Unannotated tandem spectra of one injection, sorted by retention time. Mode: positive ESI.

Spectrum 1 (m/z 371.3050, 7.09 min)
81.075 38
93.075 37
95.091 59
105.075 53
107.091 62
109.106 71
119.090 60
121.106 49
133.105 100
135.121 91
145.106 42
147.121 81
149.137 84
159.121 49
161.136 75
163.152 41
175.153 70
187.153 55
189.167 34
201.168 45
215.183 64
261.188 54

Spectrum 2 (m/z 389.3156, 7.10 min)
95.091 23
105.074 23
107.091 27
109.105 32
119.090 24
121.106 33
133.106 31
135.122 46
147.122 48
149.137 40
159.122 21
161.137 37
163.153 26
175.151 29
187.152 20
201.168 20
215.183 42
229.198 20
261.189 25
321.260 19
371.297 100
372.299 24

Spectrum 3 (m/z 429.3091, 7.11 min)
85.034 88
86.102 56
95.092 47
107.091 86
109.106 61
119.092 68
121.104 53
133.104 61
135.084 66
135.122 66
145.105 71
147.122 80
159.120 90
161.138 79
169.033 50
175.115 89
189.134 53
215.179 52
253.200 56
273.223 63
411.337 82
426.357 100

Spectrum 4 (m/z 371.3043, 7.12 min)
81.075 35
95.091 64
105.075 28
107.090 65
109.106 46
119.090 68
121.104 45
133.106 100
135.122 66
145.105 33
147.121 80
149.136 76
159.123 35
161.137 81
163.153 28
175.152 34
185.136 28
201.167 40
215.183 70
229.161 29
229.200 34
261.189 34

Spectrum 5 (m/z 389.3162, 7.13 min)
93.075 27
95.090 30
105.074 27
107.091 37
119.091 33
121.105 45
133.105 45
135.121 46
147.121 53
149.137 46
161.136 30
163.152 30
165.095 42
175.153 35
201.167 33
215.184 37
223.068 67
225.046 100
226.046 38
299.065 58
371.298 100
372.300 32

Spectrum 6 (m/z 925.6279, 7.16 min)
922.010 100
923.012 37
924.014 6

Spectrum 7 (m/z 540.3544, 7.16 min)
87.048 29
107.090 29
117.096 81
131.078 40
132.105 81
163.099 29
175.136 48
203.075 51
233.175 29
279.091 31
359.159 30
361.185 62
419.227 43
429.285 30
504.333 50
507.511 27
511.336 100
537.331 27
538.307 29

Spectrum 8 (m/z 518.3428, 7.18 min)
81.075 53
87.050 42
99.085 74
103.045 83
117.096 100
118.088 46
119.090 62
121.108 45
132.106 36
161.086 50
175.136 65
184.078 36
313.204 38
317.163 43
375.203 67
489.313 34
491.287 50
515.370 93
516.373 47

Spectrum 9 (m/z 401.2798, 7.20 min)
95.091 3
121.105 3
123.084 5
135.121 5
151.080 100
152.083 10
177.094 9
191.110 31
192.114 5
205.125 11

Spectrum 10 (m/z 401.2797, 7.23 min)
95.089 3
107.091 5
109.106 5
123.122 4
135.120 6
137.064 3
147.122 3
149.135 4
151.079 100
152.084 12
161.136 4
177.095 13
191.110 43
192.114 6
203.109 4
205.128 13
257.232 4

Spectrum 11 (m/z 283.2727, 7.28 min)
69.076 26
79.060 19
81.074 49
83.091 60
93.075 55
95.090 65
97.070 46
97.106 59
107.090 69
109.106 34
111.086 35
111.122 18
121.106 84
125.101 26
135.121 83
139.117 31
149.137 64
153.132 24
163.152 45
177.169 24
191.185 18
281.251 100

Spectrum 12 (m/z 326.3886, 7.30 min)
184.210 9
186.226 100
187.229 12

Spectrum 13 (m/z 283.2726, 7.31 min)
69.076 39
79.059 30
81.075 46
83.091 75
93.075 71
95.090 72
97.070 59
97.106 67
107.090 88
109.106 40
111.085 36
111.122 25
121.106 84
125.100 30
135.122 100
139.116 40
149.137 70
153.132 18
163.152 39
177.168 26
247.246 16
281.251 37

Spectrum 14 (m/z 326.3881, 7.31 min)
81.075 6
93.075 3
95.090 9
109.106 4
121.106 3
184.212 11
186.226 100
187.229 13
306.283 8
307.271 3

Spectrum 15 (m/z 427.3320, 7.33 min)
109.106 4
135.122 5
151.080 100
152.083 10
165.095 10
177.095 5
191.110 23
205.127 9
339.223 9
357.235 5

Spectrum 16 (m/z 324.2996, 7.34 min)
62.067 15
67.060 26
79.060 18
81.075 68
83.090 11
91.059 15
93.075 25
95.090 90
105.074 16
107.090 19
109.106 46
119.090 14
121.105 14
123.121 16
133.106 23
135.121 14
147.121 14
161.137 10
184.210 10
186.225 100
306.282 65
307.270 22

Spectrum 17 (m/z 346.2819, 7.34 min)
123.085 23
147.119 18
151.079 20
179.148 100
293.213 33

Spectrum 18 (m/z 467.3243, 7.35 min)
106.069 21
133.104 23
140.077 17
149.101 49
151.078 19
317.249 36
339.226 18
465.296 100

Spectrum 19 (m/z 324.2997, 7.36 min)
62.067 12
67.060 17
79.060 15
81.076 46
83.091 9
91.059 11
93.075 21
95.090 70
105.075 12
107.090 14
109.106 36
119.091 10
121.106 15
123.121 12
133.105 16
147.121 12
161.136 10
184.210 10
186.226 100
187.229 9
306.282 50
307.266 19

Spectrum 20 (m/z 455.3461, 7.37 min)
95.092 4
107.092 5
109.105 6
115.041 100
119.088 5
121.104 4
123.122 6
133.105 4
147.121 5
149.016 9
151.080 11
161.136 8
163.119 4
163.153 6
165.096 8
173.138 4
199.141 6
324.294 7
355.193 6
363.288 14
453.261 5
453.365 5

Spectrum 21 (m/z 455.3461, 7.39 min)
107.090 9
109.106 18
115.041 100
119.092 18
121.108 19
131.087 10
135.121 16
147.119 14
149.137 16
151.079 12
157.107 10
165.095 13
176.117 12
180.129 9
199.140 9
205.130 13
324.294 10
339.225 9
355.195 13
363.290 16
364.300 10
453.274 10

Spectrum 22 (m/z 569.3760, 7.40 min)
87.049 13
103.044 11
103.081 9
115.079 8
117.097 37
126.027 10
157.109 8
165.095 100
175.137 16
233.180 10
291.274 9
361.180 12
403.173 13
405.167 10
419.223 10
425.329 8
477.276 10
533.341 12
535.314 14
540.355 15
540.857 20
567.357 12

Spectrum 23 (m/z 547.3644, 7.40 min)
87.049 21
103.044 16
104.111 23
108.091 20
115.079 29
117.096 53
157.126 23
175.139 19
184.076 100
216.106 11
236.078 28
317.157 18
367.317 9
375.200 23
433.245 14
487.280 12
491.281 11
511.338 16
511.832 12
518.347 23
523.330 15
545.373 14

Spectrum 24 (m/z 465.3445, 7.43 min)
93.074 7
121.105 6
135.122 10
137.136 9
149.101 24
149.136 9
151.080 9
155.018 10
163.154 9
165.092 26
175.115 7
175.153 8
189.131 10
294.319 100
295.316 9
312.328 22
381.279 11
392.293 8
427.359 15
449.323 11
463.293 8

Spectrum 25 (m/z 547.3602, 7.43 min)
87.050 8
103.045 10
104.112 31
115.963 8
117.095 13
175.138 12
184.077 100
216.110 6
236.076 9
365.240 7
433.247 8
491.279 9
499.244 6
508.347 7
518.345 10
518.842 6
545.366 14

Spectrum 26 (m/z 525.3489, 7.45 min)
86.105 11
87.050 14
104.112 33
117.098 11
182.953 17
184.077 100
241.203 11
353.306 13
487.326 13
496.326 24
496.828 17
497.329 11
505.314 11
505.368 13
523.330 14

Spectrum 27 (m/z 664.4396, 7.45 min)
103.077 12
117.097 18
121.107 10
131.075 89
132.106 8
175.138 20
189.119 12
288.160 8
327.203 8
346.271 9
627.387 9
628.410 100
628.912 71
629.410 22
661.461 17
662.462 13

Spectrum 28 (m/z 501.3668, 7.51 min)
87.050 14
99.086 15
154.093 15
166.089 17
179.148 13
196.102 12
208.098 53
209.103 16
467.304 29
467.810 18
498.371 24
499.341 36
499.380 100

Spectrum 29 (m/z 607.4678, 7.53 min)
131.073 9
165.095 87
166.098 6
293.211 11
337.237 100
338.241 19
569.362 5
605.371 19
605.875 14

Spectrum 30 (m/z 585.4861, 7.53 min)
81.074 5
95.090 8
109.105 8
121.106 8
123.121 9
131.075 11
135.121 10
137.136 7
147.121 7
161.135 7
217.198 8
235.208 7
243.212 6
253.219 8
261.225 24
279.235 100
280.238 19
297.246 26
547.348 9
567.464 7
583.361 31
583.858 16

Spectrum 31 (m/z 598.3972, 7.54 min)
99.083 18
103.081 21
117.095 58
126.027 13
131.075 52
147.046 11
147.120 11
159.120 13
175.138 48
208.072 11
233.181 14
279.237 19
319.245 15
337.257 39
338.260 19
403.369 15
462.267 67
463.269 25
464.277 11
562.374 100
562.877 43
563.374 18

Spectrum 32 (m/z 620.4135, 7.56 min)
117.096 9
131.075 6
175.139 4
233.182 6
269.941 5
287.950 6
289.946 6
331.953 7
351.961 4
353.959 5
393.974 15
395.971 5
413.981 15
415.971 12
455.991 14
457.987 4
475.996 17
477.993 33
540.006 100
541.011 11
558.016 33
584.393 7

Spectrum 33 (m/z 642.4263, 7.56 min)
59.055 18
87.049 35
99.086 34
103.044 21
108.091 41
117.096 100
131.073 18
133.090 24
175.137 46
186.126 21
233.179 35
277.219 21
279.238 24
333.152 20
369.173 72
370.177 19
469.367 39
565.318 29
606.401 47
606.904 20
613.403 37
613.911 61

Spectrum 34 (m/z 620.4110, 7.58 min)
99.086 5
108.091 5
115.078 7
117.095 15
165.095 11
175.138 9
331.957 10
351.963 8
353.955 6
393.971 15
413.979 13
415.976 11
455.991 14
457.989 5
475.998 20
477.992 33
540.006 100
541.007 16
558.016 29
559.019 5
591.396 6
591.894 5

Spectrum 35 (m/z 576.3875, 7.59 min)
87.049 100
99.086 54
103.043 37
108.090 45
115.080 22
117.096 100
118.099 27
131.074 34
157.126 63
175.137 90
184.076 30
223.119 20
233.179 56
375.197 21
433.234 18
540.355 62
540.864 44
547.360 65
547.872 48
573.337 22
573.414 23
574.396 19

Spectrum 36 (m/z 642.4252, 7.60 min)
87.051 44
117.096 89
132.103 25
175.137 97
196.138 100
214.149 85
233.173 34
255.155 25
279.231 25
313.201 41
365.194 30
427.279 36
449.238 36
469.368 55
527.333 39
542.257 51
595.364 25
606.396 30
613.404 52
613.918 62
614.412 28

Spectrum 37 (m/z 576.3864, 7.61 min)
79.071 38
81.075 18
87.049 100
95.090 23
99.085 30
103.043 31
108.089 46
117.095 86
131.077 27
137.110 23
147.073 27
157.126 50
175.137 52
276.069 52
277.074 20
317.162 20
375.203 32
491.280 19
540.357 22
547.367 39
547.875 34
549.325 29

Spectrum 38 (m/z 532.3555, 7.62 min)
117.096 9
131.074 14
385.212 5
389.250 5
496.330 100
496.835 59
497.334 26

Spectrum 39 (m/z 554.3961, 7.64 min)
79.070 38
84.087 21
87.049 58
99.086 37
108.091 35
115.079 37
117.095 100
131.075 28
137.113 20
157.126 50
161.086 20
175.137 56
233.186 21
411.356 25
518.346 36
525.352 35
525.851 22

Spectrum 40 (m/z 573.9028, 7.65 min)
87.050 47
99.086 52
108.093 35
115.081 39
117.096 51
121.105 33
133.068 24
157.124 27
165.094 31
175.135 79
233.179 35
276.068 100
317.169 27
331.208 33
371.244 29
375.201 62
389.250 26
433.243 59
491.282 40
547.370 54
547.867 57
571.387 35

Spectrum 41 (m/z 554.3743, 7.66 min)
87.049 100
99.085 31
108.091 50
117.095 61
123.960 65
157.125 38
175.132 29
313.205 33
389.257 26
447.257 28
518.342 24
518.849 23
525.358 49
525.857 76
526.352 24

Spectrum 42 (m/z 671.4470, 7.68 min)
103.080 15
115.082 9
117.096 22
131.075 100
133.089 12
175.131 11
189.118 9
230.123 8
277.215 12
403.244 7
635.420 80
635.920 41
636.420 35
636.923 9

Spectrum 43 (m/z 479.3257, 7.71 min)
107.090 15
123.121 15
133.089 17
135.120 17
165.096 30
166.101 16
205.125 15
306.279 17
308.327 17
327.196 100
328.206 23
395.261 29
461.302 33
477.227 15

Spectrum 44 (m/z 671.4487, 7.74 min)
87.051 31
99.085 23
103.043 32
108.090 28
115.082 17
117.095 87
131.075 46
133.089 23
157.129 17
175.138 100
186.127 28
233.178 46
449.243 18
505.330 15
635.422 37
635.934 19
642.425 24
642.932 16

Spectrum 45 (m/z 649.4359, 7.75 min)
89.068 20
103.045 22
108.092 51
117.095 100
131.075 44
137.112 20
157.126 25
175.137 38
189.114 13
233.180 19
279.239 27
521.297 19
613.410 51
613.913 18
614.408 20
620.403 20
646.431 14
646.480 13
647.446 34

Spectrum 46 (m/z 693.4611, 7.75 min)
87.050 20
89.065 13
99.084 22
103.044 21
108.091 25
115.080 23
117.096 100
131.076 24
137.112 20
157.127 16
175.138 94
215.147 15
233.176 13
306.279 18
389.254 27
493.281 17
551.297 13
664.440 14
691.415 18
691.456 21

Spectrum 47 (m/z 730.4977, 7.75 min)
99.087 25
108.091 29
115.079 21
117.096 100
132.106 25
133.089 22
157.126 17
175.137 65
186.130 28
188.111 21
233.179 25
238.077 16
313.200 22
371.243 15
447.295 18
509.301 18
567.338 16
625.376 19
641.439 17
726.956 38
727.461 46
728.980 18

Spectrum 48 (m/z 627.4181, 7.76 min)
99.085 17
108.090 30
117.095 46
131.074 62
133.105 17
157.127 51
175.136 58
233.181 43
279.237 12
317.182 42
335.192 31
349.266 13
361.186 13
542.009 29
591.399 54
591.887 36
592.902 16
597.339 13
598.909 16
624.036 100
625.033 25
625.388 14

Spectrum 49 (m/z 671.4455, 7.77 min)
117.095 3
348.291 100
349.294 17

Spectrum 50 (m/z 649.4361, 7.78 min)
87.049 72
99.085 44
101.100 17
103.044 34
108.091 63
115.080 19
117.096 97
133.090 17
137.112 20
157.127 41
175.137 52
233.177 20
291.218 21
321.239 21
326.308 100
347.165 18
348.290 32
579.341 17
613.415 17
620.414 33
646.468 17
647.451 47

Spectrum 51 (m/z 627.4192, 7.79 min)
87.048 39
99.085 19
103.045 15
108.089 21
117.096 100
137.111 11
157.129 36
163.102 14
175.137 57
233.179 30
255.159 13
317.184 12
335.196 12
348.286 18
361.191 16
535.314 16
591.393 25
593.356 13
598.416 12
598.910 15
624.036 66
625.415 13

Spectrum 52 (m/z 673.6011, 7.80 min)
117.094 3
133.090 3
348.290 91
349.293 17
671.428 100
671.931 70

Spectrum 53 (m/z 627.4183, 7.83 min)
87.050 28
99.085 41
103.044 60
108.090 65
117.096 90
137.112 21
157.110 25
157.127 51
163.099 18
175.137 67
233.179 56
303.145 35
361.186 44
389.256 30
419.230 40
477.267 38
535.308 19
593.350 33
598.400 65
598.900 35
624.031 100
625.031 33

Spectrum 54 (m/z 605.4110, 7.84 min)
87.049 8
99.085 6
103.043 4
108.091 8
117.096 12
137.111 5
157.108 3
157.126 10
165.095 100
166.099 10
175.138 11
233.182 4
317.159 3
375.194 3
431.388 8
491.291 3
576.385 8
603.389 3

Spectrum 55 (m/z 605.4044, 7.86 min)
87.049 9
103.042 11
108.090 10
115.082 7
117.097 10
151.077 9
157.125 15
163.154 7
165.095 100
166.099 10
175.136 13
233.182 10
313.196 7
375.206 12
431.390 14
433.238 10
471.343 12
547.701 7
576.383 8
576.884 11
602.381 9
603.343 8

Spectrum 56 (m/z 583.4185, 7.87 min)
87.050 29
103.045 28
108.091 79
117.097 100
132.107 20
133.089 20
137.111 18
145.090 45
146.063 23
151.080 21
157.126 72
161.084 19
175.137 66
331.217 23
339.295 35
389.226 24
447.269 27
554.371 42
581.417 19

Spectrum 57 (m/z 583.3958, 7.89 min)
83.091 24
87.048 44
107.088 22
108.090 24
117.095 100
132.105 24
137.113 24
145.089 55
175.137 54
233.179 28
255.161 23
331.183 24
339.291 33
340.297 26
447.269 19
505.299 30
545.372 21
554.371 96
554.874 62
555.379 19
581.363 21

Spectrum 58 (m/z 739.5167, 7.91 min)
86.102 55
116.075 36
117.096 7
120.086 48
121.088 6
175.137 5
233.167 23
234.172 6
261.163 16
263.142 100
264.146 15
346.278 16
364.287 12
459.360 95
460.364 24
461.367 6
477.371 16
478.374 4
624.441 7
625.441 4
737.490 37
737.990 27

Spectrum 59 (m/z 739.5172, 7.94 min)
86.101 52
87.049 4
108.090 5
116.075 39
117.096 12
120.086 40
175.138 10
233.170 24
261.162 15
263.143 76
264.147 9
346.277 19
347.280 4
364.288 11
365.295 4
459.360 71
460.365 22
477.370 14
478.375 4
624.431 5
737.488 100
737.989 83

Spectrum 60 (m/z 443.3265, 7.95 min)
81.075 4
95.091 5
107.091 4
119.091 4
123.086 4
123.123 5
147.122 8
149.103 11
149.135 4
151.080 100
152.083 7
165.094 23
166.098 5
173.099 4
175.150 4
177.096 11
189.096 7
190.089 16
191.111 38
192.114 7
205.127 22
209.157 4

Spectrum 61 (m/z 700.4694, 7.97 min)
81.037 15
87.049 24
99.085 32
103.044 18
108.091 45
115.081 23
117.096 100
131.073 26
137.109 21
157.109 29
157.126 24
166.133 15
175.137 78
186.128 27
233.181 36
291.221 17
313.202 19
333.155 17
449.240 13
671.448 35
671.960 17
681.406 19

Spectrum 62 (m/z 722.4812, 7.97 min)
87.050 33
99.085 25
103.042 30
108.091 25
117.095 100
133.091 23
137.114 37
157.127 51
175.137 78
177.122 23
186.128 29
233.179 34
235.121 23
291.223 29
313.204 25
331.211 24
349.186 21
377.174 24
435.222 26
609.342 33
693.456 30
719.476 29

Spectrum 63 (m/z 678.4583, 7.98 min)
87.048 34
99.085 38
103.045 39
108.090 42
115.078 19
117.097 100
118.101 14
131.074 23
137.110 25
157.107 26
157.125 29
175.139 68
233.178 40
309.232 13
347.172 16
371.240 13
405.213 13
463.258 14
579.338 13
649.435 18
649.936 20
675.441 20

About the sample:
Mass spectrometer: impact
Study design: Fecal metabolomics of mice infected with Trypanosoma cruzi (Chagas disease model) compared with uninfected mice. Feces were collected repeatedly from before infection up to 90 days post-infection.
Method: LC-MS C18 positive ESI, maXis Impact
Run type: pooled QC
Tags: Chagas, fecal, Trypanosoma cruzi
